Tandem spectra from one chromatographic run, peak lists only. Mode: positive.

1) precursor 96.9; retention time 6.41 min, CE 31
# abundant (over 40%)
69.1 79.2
# less abundant (10 to 40%)
55.1 67.1
# low abundance (up to 10%)
68.0 81.3 97.0

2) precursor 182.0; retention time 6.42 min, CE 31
# abundant (over 40%)
133.2 134.1 135.1 149.0 150.0
# low abundance (up to 10%)
136.1 154.1 163.1 164.1

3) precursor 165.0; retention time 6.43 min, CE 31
# abundant (over 40%)
133.0
# less abundant (10 to 40%)
132.0 134.0
# low abundance (up to 10%)
118.0

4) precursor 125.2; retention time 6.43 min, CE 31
# abundant (over 40%)
107.0
# less abundant (10 to 40%)
93.0 125.0

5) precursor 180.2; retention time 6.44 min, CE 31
# abundant (over 40%)
133.1 134.1
# less abundant (10 to 40%)
135.2 151.0 152.1
# low abundance (up to 10%)
105.0 148.0 149.0 153.1 161.1 162.1 163.1

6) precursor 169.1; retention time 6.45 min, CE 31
# abundant (over 40%)
137.0 141.1 151.1
# less abundant (10 to 40%)
123.1 150.2
# low abundance (up to 10%)
107.1 109.1 136.0 140.2 149.0 152.1 154.9

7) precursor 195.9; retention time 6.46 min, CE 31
# abundant (over 40%)
164.0

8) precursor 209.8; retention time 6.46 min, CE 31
# abundant (over 40%)
177.9
# low abundance (up to 10%)
139.1 163.0 164.0 167.1

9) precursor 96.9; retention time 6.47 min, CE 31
# abundant (over 40%)
55.1 69.2 79.2
# less abundant (10 to 40%)
78.2 97.1
# low abundance (up to 10%)
67.2 68.3

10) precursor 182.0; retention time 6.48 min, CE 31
# abundant (over 40%)
133.2 134.2 135.1 149.0
# less abundant (10 to 40%)
150.0
# low abundance (up to 10%)
136.1 154.1 163.1 164.1

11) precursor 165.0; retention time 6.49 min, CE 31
# abundant (over 40%)
133.0
# less abundant (10 to 40%)
132.0 133.9
# low abundance (up to 10%)
118.0

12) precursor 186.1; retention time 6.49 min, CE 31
# abundant (over 40%)
110.0 167.0 169.0 170.0
# less abundant (10 to 40%)
139.1 140.1 141.0 143.1 153.9 157.1 168.1
# low abundance (up to 10%)
104.1 111.1 120.1 123.2 126.3 142.2 144.1 149.1 153.0 155.1 158.1

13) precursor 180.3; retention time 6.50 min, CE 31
# abundant (over 40%)
133.2 134.1
# less abundant (10 to 40%)
135.1 152.1 162.1 163.2
# low abundance (up to 10%)
132.2 148.0 149.0 151.0 153.1 161.0

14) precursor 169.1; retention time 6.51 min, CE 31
# abundant (over 40%)
136.9 141.0 151.1
# less abundant (10 to 40%)
123.2 150.3
# low abundance (up to 10%)
107.1 109.1 122.5 124.3 125.2 149.0 152.0 155.0

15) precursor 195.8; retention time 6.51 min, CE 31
# abundant (over 40%)
164.1

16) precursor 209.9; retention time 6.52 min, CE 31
# abundant (over 40%)
177.9
# low abundance (up to 10%)
163.0 164.0

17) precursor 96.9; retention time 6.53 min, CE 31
# abundant (over 40%)
79.1
# less abundant (10 to 40%)
55.2 69.2

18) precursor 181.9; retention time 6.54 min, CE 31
# abundant (over 40%)
134.1 149.0
# less abundant (10 to 40%)
133.1 135.1 150.0
# low abundance (up to 10%)
136.1 163.1 164.1

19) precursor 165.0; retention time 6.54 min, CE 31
# abundant (over 40%)
133.0
# less abundant (10 to 40%)
132.0 134.0
# low abundance (up to 10%)
118.1

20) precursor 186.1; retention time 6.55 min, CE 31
# abundant (over 40%)
110.1 167.1 168.3 169.1 170.0
# less abundant (10 to 40%)
111.1 120.1 123.1 139.1 140.0 141.0 143.0 149.2 151.1 154.0 157.1
# low abundance (up to 10%)
104.0 126.2 144.1 155.1 158.1 166.5

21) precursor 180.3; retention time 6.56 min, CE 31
# abundant (over 40%)
133.1 134.1
# less abundant (10 to 40%)
135.1 147.9 152.0 162.0 163.1
# low abundance (up to 10%)
132.1 137.1 148.9 151.0 153.0 161.0

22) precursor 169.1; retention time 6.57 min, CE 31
# abundant (over 40%)
137.0 141.1 151.1
# less abundant (10 to 40%)
123.1 150.3
# low abundance (up to 10%)
107.2 109.3 125.1 140.3 149.0 152.2

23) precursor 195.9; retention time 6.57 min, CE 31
# abundant (over 40%)
164.0

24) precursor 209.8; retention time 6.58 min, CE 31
# abundant (over 40%)
177.9
# low abundance (up to 10%)
163.0 164.0

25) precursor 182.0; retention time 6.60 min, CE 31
# abundant (over 40%)
133.1 134.2 135.1 149.0
# less abundant (10 to 40%)
150.0
# low abundance (up to 10%)
136.2 154.2 163.1 164.1

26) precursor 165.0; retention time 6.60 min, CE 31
# abundant (over 40%)
132.9
# less abundant (10 to 40%)
132.0 134.0
# low abundance (up to 10%)
118.1

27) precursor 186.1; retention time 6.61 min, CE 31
# abundant (over 40%)
110.1 167.1 169.1 170.1
# less abundant (10 to 40%)
139.1 141.1 143.1 153.0 154.0 157.1 168.1
# low abundance (up to 10%)
95.1 111.2 120.1 123.2 125.0 138.1 140.1 142.0 149.2 151.2 158.1

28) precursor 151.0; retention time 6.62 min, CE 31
# abundant (over 40%)
107.1 133.0
# less abundant (10 to 40%)
109.2 123.1 132.0
# low abundance (up to 10%)
93.1 121.1 122.1 131.4

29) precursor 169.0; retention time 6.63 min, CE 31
# abundant (over 40%)
137.0 141.1 151.1
# less abundant (10 to 40%)
123.1 150.2
# low abundance (up to 10%)
107.1 109.1 140.2 149.1 152.2

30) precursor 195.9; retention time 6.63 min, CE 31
# abundant (over 40%)
163.9

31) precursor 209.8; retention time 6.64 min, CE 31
# abundant (over 40%)
177.9
# low abundance (up to 10%)
163.1 164.0

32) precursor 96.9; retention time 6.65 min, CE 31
# abundant (over 40%)
79.0
# less abundant (10 to 40%)
55.1 69.0

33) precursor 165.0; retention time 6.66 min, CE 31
# abundant (over 40%)
133.0
# less abundant (10 to 40%)
132.0 134.0
# low abundance (up to 10%)
118.0 146.9

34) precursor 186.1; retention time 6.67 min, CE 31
# abundant (over 40%)
110.1 167.1 169.1 170.0
# less abundant (10 to 40%)
120.1 123.2 139.1 140.2 143.0 151.1 157.2 168.2
# low abundance (up to 10%)
77.1 95.1 104.1 111.2 126.1 141.1 149.2 153.1 154.0 158.1

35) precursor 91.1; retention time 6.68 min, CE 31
# abundant (over 40%)
73.2
# less abundant (10 to 40%)
63.0 72.6 74.1
# low abundance (up to 10%)
77.1 79.1 91.2

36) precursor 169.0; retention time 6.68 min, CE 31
# abundant (over 40%)
141.1 151.1
# less abundant (10 to 40%)
123.1 137.0 150.2
# low abundance (up to 10%)
107.2 109.1 136.1 140.1 149.0 152.2

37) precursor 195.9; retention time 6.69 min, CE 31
# abundant (over 40%)
164.1

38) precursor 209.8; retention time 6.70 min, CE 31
# abundant (over 40%)
178.0
# low abundance (up to 10%)
163.1 164.0

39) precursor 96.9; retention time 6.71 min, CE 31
# abundant (over 40%)
79.1
# less abundant (10 to 40%)
69.0
# low abundance (up to 10%)
55.1

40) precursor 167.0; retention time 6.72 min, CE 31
# abundant (over 40%)
135.0
# less abundant (10 to 40%)
120.1 121.2 134.0 139.1 149.1
# low abundance (up to 10%)
105.1 107.1 123.1 125.1 133.1 138.1 148.1 152.7

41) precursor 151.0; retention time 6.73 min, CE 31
# abundant (over 40%)
107.2 131.9 133.0
# less abundant (10 to 40%)
109.2 123.1
# low abundance (up to 10%)
93.1 121.1 122.1

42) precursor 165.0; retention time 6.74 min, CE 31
# abundant (over 40%)
132.0 133.0
# less abundant (10 to 40%)
118.0 134.0
# low abundance (up to 10%)
147.0 149.9

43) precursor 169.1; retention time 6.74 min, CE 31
# abundant (over 40%)
141.1 151.1
# less abundant (10 to 40%)
123.1 137.0 150.3
# low abundance (up to 10%)
107.1 109.2 140.1 149.0 152.1

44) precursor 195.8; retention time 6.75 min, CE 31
# abundant (over 40%)
163.9

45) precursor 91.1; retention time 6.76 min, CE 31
# abundant (over 40%)
73.0
# low abundance (up to 10%)
63.0 79.1

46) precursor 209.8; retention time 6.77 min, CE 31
# abundant (over 40%)
177.9
# low abundance (up to 10%)
139.2 163.1 164.1

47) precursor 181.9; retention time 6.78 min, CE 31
# abundant (over 40%)
133.1 134.1 135.1 149.0
# less abundant (10 to 40%)
163.1 164.0
# low abundance (up to 10%)
136.1 150.0 153.1

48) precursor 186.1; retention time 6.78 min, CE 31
# abundant (over 40%)
110.1 167.1 169.1 170.0
# less abundant (10 to 40%)
95.0 104.1 120.1 123.1 139.1 142.8 157.1 168.2
# low abundance (up to 10%)
77.1 111.1 125.1 138.2 140.1 141.1 149.2 151.1 153.1 158.1

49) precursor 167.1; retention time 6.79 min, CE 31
# abundant (over 40%)
120.1 121.1 135.0 149.0
# less abundant (10 to 40%)
123.1 138.2 139.1 148.2 150.1
# low abundance (up to 10%)
105.1 107.1 109.3 122.2 124.1 125.1 134.0 136.1

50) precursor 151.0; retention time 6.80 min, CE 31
# abundant (over 40%)
107.1 132.0 133.0
# less abundant (10 to 40%)
109.1 123.1
# low abundance (up to 10%)
93.1 122.1

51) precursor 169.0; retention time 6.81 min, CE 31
# abundant (over 40%)
151.1
# less abundant (10 to 40%)
123.2 141.1 150.2
# low abundance (up to 10%)
107.1 109.2 137.0 140.3 152.1

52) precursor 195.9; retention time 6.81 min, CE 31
# abundant (over 40%)
163.9
# low abundance (up to 10%)
178.0

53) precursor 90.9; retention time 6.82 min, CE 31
# abundant (over 40%)
72.0 73.1
# less abundant (10 to 40%)
62.0
# low abundance (up to 10%)
59.1

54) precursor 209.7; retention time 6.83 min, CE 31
# abundant (over 40%)
177.9
# less abundant (10 to 40%)
163.0
# low abundance (up to 10%)
139.1 164.0 167.2 182.0 191.1 192.0

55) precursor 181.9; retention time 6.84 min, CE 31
# abundant (over 40%)
133.2 134.1 135.1
# less abundant (10 to 40%)
149.0 163.3 164.0
# low abundance (up to 10%)
136.1 150.1 154.1 162.1

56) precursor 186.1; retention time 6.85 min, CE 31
# abundant (over 40%)
110.2 167.1 169.1 170.0
# less abundant (10 to 40%)
95.1 104.1 120.1 123.2 139.1 143.0 157.1 168.3
# low abundance (up to 10%)
77.0 111.2 125.1 126.2 140.1 141.1 149.1 151.1 153.0 158.1

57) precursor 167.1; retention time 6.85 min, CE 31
# abundant (over 40%)
120.1 121.1 135.1 139.1 149.0
# less abundant (10 to 40%)
107.1 123.1 125.1 138.2 148.2 150.2
# low abundance (up to 10%)
105.1 109.2 111.2 119.5 122.3 124.1 130.2 132.1 134.3 136.0 140.1

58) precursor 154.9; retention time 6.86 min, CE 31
# abundant (over 40%)
123.1 136.0 137.0
# less abundant (10 to 40%)
93.1 95.1 109.1 127.2
# low abundance (up to 10%)
81.1 97.2 99.2 108.0 110.1 111.1 112.1 113.1 126.1 138.1 141.0

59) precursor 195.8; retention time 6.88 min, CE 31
# abundant (over 40%)
164.0
# less abundant (10 to 40%)
163.1 178.0
# low abundance (up to 10%)
151.1 152.0 167.2 177.1

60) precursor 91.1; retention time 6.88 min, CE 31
# abundant (over 40%)
73.1
# less abundant (10 to 40%)
72.2 91.0
# low abundance (up to 10%)
79.1

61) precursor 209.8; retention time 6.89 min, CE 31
# abundant (over 40%)
177.9
# less abundant (10 to 40%)
163.0
# low abundance (up to 10%)
139.2 164.1 167.1 182.0 191.1 192.0

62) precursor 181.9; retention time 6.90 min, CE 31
# abundant (over 40%)
133.1 134.1 135.1
# less abundant (10 to 40%)
149.0 163.2 164.0
# low abundance (up to 10%)
136.2 154.2

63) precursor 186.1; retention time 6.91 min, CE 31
# abundant (over 40%)
167.0 169.1 170.1
# less abundant (10 to 40%)
95.1 110.1 120.1 123.1 139.1 143.1 157.1 168.2
# low abundance (up to 10%)
77.1 104.0 111.1 125.1 140.1 141.1 142.5 149.1 151.1 153.0 158.2

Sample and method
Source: Rattus norvegicus
Instrument: Thermo Q Exactive Orbitrap
Method: positive mode, reversed phase C18-PFP
Material: brain tissue
Sample: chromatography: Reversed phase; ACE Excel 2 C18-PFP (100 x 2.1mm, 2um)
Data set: Cocaine administration and withdrawal
